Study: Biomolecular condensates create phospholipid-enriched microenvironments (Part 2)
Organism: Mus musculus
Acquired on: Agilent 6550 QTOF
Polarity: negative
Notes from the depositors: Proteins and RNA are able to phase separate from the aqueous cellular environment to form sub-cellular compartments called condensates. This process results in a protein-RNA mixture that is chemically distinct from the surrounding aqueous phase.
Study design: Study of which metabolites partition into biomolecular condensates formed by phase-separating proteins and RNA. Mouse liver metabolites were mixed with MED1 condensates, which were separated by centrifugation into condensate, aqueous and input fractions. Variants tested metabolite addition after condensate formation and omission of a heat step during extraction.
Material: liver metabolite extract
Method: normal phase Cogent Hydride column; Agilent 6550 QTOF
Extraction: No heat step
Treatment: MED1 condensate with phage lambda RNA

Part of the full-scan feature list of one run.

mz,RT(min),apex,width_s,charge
277.999,26.24,8.5e3,10,-
206.999,26.24,8.5e3,12,-
303.056,26.24,8.4e3,6,-
288.035,26.24,8.1e3,5,-
308.039,26.24,7.2e3,7,-
287.036,26.24,7.1e3,5,-
289.030,26.24,5.3e3,6,-
174.024,26.26,4.4e4,8,-
131.014,26.26,4.4e4,12,-
311.021,26.26,3.5e4,19,1
42.002,26.26,2.4e4,39,-
309.028,26.26,2.3e4,20,-
151.021,26.26,1.6e4,14,-
259.049,26.26,1.5e4,8,-
621.130,26.26,1.3e4,6,-
162.044,26.26,1.3e4,13,-
147.031,26.26,1.3e4,11,-
239.032,26.26,1.2e4,11,-
177.013,26.26,1.1e4,9,-
118.037,26.26,1.1e4,9,-
129.021,26.26,1.0e4,10,-
176.021,26.26,9.9e3,9,-
276.054,26.26,9.8e3,7,-
172.030,26.26,8.1e3,8,-
373.004,26.26,7.1e3,5,-
293.015,26.26,6.7e3,7,-
681.067,26.26,6.5e3,4,-
275.057,26.26,6.0e3,5,-
280.045,26.26,5.7e3,6,-
259.000,26.26,5.5e3,8,-
206.049,26.26,5.2e3,5,-
279.049,26.26,5.0e3,5,-
175.021,26.28,4.7e4,8,-
130.018,26.28,3.7e4,11,-
267.015,26.28,3.6e4,24,-
266.018,26.28,3.5e4,19,-
194.031,26.28,3.0e4,9,-
195.027,26.28,2.7e4,10,-
192.034,26.28,2.4e4,10,-
232.048,26.28,2.4e4,11,-
173.027,26.28,2.1e4,9,-
237.039,26.28,1.9e4,9,-
222.011,26.28,1.8e4,24,-
236.042,26.28,1.8e4,6,-
191.036,26.28,1.3e4,5,-
231.051,26.28,8.7e3,9,-
659.085,26.28,8.6e3,5,-
277.051,26.28,8.5e3,6,-
133.010,26.28,8.3e3,10,-
234.046,26.28,7.0e3,6,-
188.039,26.28,6.2e3,5,-
207.046,26.28,5.8e3,7,-
107.019,26.29,4.7e3,6,-
228.136,26.34,4.1e4,5,-
436.978,26.34,2.0e4,7,-
128.997,26.34,6.8e3,8,-
354.944,26.36,3.9e4,4,-
744.853,26.36,3.8e4,4,-
452.920,26.36,3.5e4,4,-
550.897,26.36,2.9e4,4,-
648.874,26.36,2.7e4,4,-
61.017,26.36,1.9e4,73,-
142.976,26.36,1.3e4,6,-
336.972,26.36,1.3e4,4,-
238.995,26.36,1.2e4,8,-
796.858,26.36,1.0e4,7,-
434.948,26.36,9.1e3,7,-
894.836,26.36,8.9e3,4,-
406.950,26.36,8.5e3,14,-
440.988,26.36,6.0e3,6,-
602.904,26.36,5.9e3,10,-
404.951,26.38,3.4e4,16,-
502.928,26.38,1.9e4,14,-
600.905,26.38,1.4e4,12,-
698.881,26.38,1.3e4,9,-
504.927,26.38,7.2e3,11,-
700.880,26.38,6.4e3,9,-
103.024,26.41,2.2e4,127,-
178.006,26.41,6.7e3,9,-
147.031,26.43,1.6e4,82,-
179.001,26.43,1.3e4,38,-
164.986,26.43,1.1e4,39,-
163.989,26.43,6.8e3,10,-
848.864,26.43,6.4e3,5,-
486.955,26.43,6.1e3,7,-
810.909,26.43,5.3e3,5,-
146.989,26.43,4.2e3,4,-
164.042,26.44,2.0e4,100,-
772.953,26.44,1.2e4,9,-
115.040,26.44,5.6e3,6,-
832.891,26.44,4.6e3,6,-
191.037,26.46,2.2e4,7,-
368.997,26.46,1.2e4,23,-
756.979,26.46,6.4e3,8,-
328.055,26.46,4.7e3,6,-
205.053,26.46,4.7e3,5,-
162.044,26.48,1.9e4,103,-
44.998,26.48,1.3e4,35,-
368.000,26.48,9.3e3,16,-
113.989,26.48,8.3e3,12,-
202.999,26.48,7.2e3,15,-
159.066,26.48,6.2e3,7,-
161.047,26.48,5.1e3,8,-
245.023,26.48,4.3e3,4,-
794.934,26.48,4.3e3,5,-
171.102,26.48,3.9e3,5,-
734.997,26.49,1.6e4,13,-
313.017,26.49,6.0e3,7,-
736.996,26.49,5.8e3,7,-
117.056,26.49,5.5e3,7,-
697.041,26.51,2.5e4,23,-
343.056,26.51,1.0e4,24,-
1065.043,26.51,5.5e3,4,-
278.050,26.52,8.7e3,15,-
358.996,26.52,8.2e3,46,-
719.023,26.54,8.3e3,15,-
699.040,26.54,7.7e3,10,-
1027.087,26.54,7.1e3,9,-
166.982,26.54,5.4e3,9,-
388.979,26.56,9.2e3,18,-
177.055,26.56,7.6e3,11,-
698.045,26.56,6.2e3,12,-
191.034,26.57,2.3e4,10,-
989.131,26.59,1.4e4,37,-
286.041,26.59,6.7e3,16,-
235.042,26.61,2.6e4,55,-
207.995,26.61,1.4e4,68,-
277.999,26.61,8.0e3,24,-
321.009,26.61,6.6e3,10,-
171.070,26.61,6.0e3,11,-
280.048,26.62,1.5e4,95,-
278.997,26.62,7.5e3,15,-
299.004,26.64,8.0e3,18,-
338.021,26.64,7.5e3,12,-
332.042,26.66,2.3e4,132,-
295.012,26.66,1.5e4,97,-
269.009,26.66,7.4e3,18,-
681.067,26.67,1.3e4,33,-
660.088,26.67,1.2e4,34,-
351.022,26.69,2.5e4,66,-
139.998,26.69,1.1e4,52,-
319.065,26.69,7.7e3,18,-
289.032,26.71,1.7e4,103,-
230.988,26.72,9.3e3,28,-
268.014,26.72,7.3e3,24,-
659.085,26.74,4.6e4,59,-
152.019,26.74,8.4e3,23,-
661.085,26.77,1.0e4,31,-
189.036,26.79,1.1e4,52,-
34.968,26.79,7.7e3,23,-
355.028,26.81,1.6e4,102,-
176.999,26.81,1.2e4,6,-
190.038,26.81,9.6e3,29,-
207.047,26.81,8.9e3,27,-
283.264,26.82,9.9e3,58,-
196.027,26.87,1.1e4,49,-
403.102,26.87,8.6e3,12,-
365.017,26.91,9.1e3,39,-
176.999,26.92,1.4e4,11,-
980.016,26.94,1.6e4,142,-
253.999,26.94,1.1e4,45,-
351.047,26.97,1.9e4,102,-
209.992,26.97,9.8e3,31,-
333.038,26.99,1.2e4,64,-
172.030,26.99,1.1e4,41,-
973.157,27.00,1.7e4,73,-
952.179,27.00,1.4e4,59,1
180.991,27.00,1.1e4,47,-
234.026,27.02,1.6e4,121,-
259.002,27.02,1.0e4,44,-
627.137,27.04,9.4e3,6,-
153.015,27.05,1.2e4,8,-
308.999,27.05,1.1e4,60,-
644.114,27.05,8.9e3,19,-
215.042,27.07,1.2e4,63,-
87.008,27.09,1.1e4,48,-
298.006,27.10,1.1e4,46,-
287.037,27.12,1.6e4,104,-
322.006,27.14,1.2e4,42,-
215.067,27.14,1.0e4,45,-
153.012,27.15,1.3e4,58,-
279.049,27.15,1.3e4,66,-
140.995,27.22,1.8e4,128,-
339.019,27.22,1.6e4,91,-
161.020,27.24,1.1e4,53,-
254.994,27.30,1.2e4,66,-
386.086,27.30,1.0e4,46,-
235.041,27.32,2.5e4,25,-
177.000,27.32,1.4e4,14,-
281.045,27.32,1.4e4,73,-
290.035,27.35,1.0e4,20,-
223.011,27.37,1.6e4,101,-
215.067,27.37,1.2e4,9,-
366.013,27.38,1.3e4,63,-
222.018,27.38,1.1e4,58,-
212.981,27.40,1.3e4,64,-
190.020,27.47,1.3e4,69,-
391.008,27.47,1.3e4,68,-
294.984,27.48,1.2e4,70,-
316.044,27.50,1.3e4,81,-
348.059,27.55,1.2e4,70,-
275.058,27.57,1.6e4,118,-
674.041,27.57,1.5e4,74,-
353.034,27.62,1.4e4,73,-
957.183,27.65,1.5e4,71,-
226.995,27.67,1.6e4,122,-
235.040,27.77,2.4e4,64,-
276.994,27.82,1.5e4,118,-
120.035,27.83,1.6e4,127,-
142.994,27.91,1.6e4,95,-
289.276,28.08,1.7e4,14,-
231.051,28.13,1.6e4,110,-
231.051,28.41,1.7e4,12,-
351.045,28.43,1.6e4,17,-
289.032,28.44,1.4e4,7,-
289.276,28.57,2.0e4,7,-
42.002,28.64,1.8e4,21,-
407.091,28.69,1.9e4,113,-
140.995,28.76,1.7e4,6,-
235.043,28.77,2.2e4,22,-
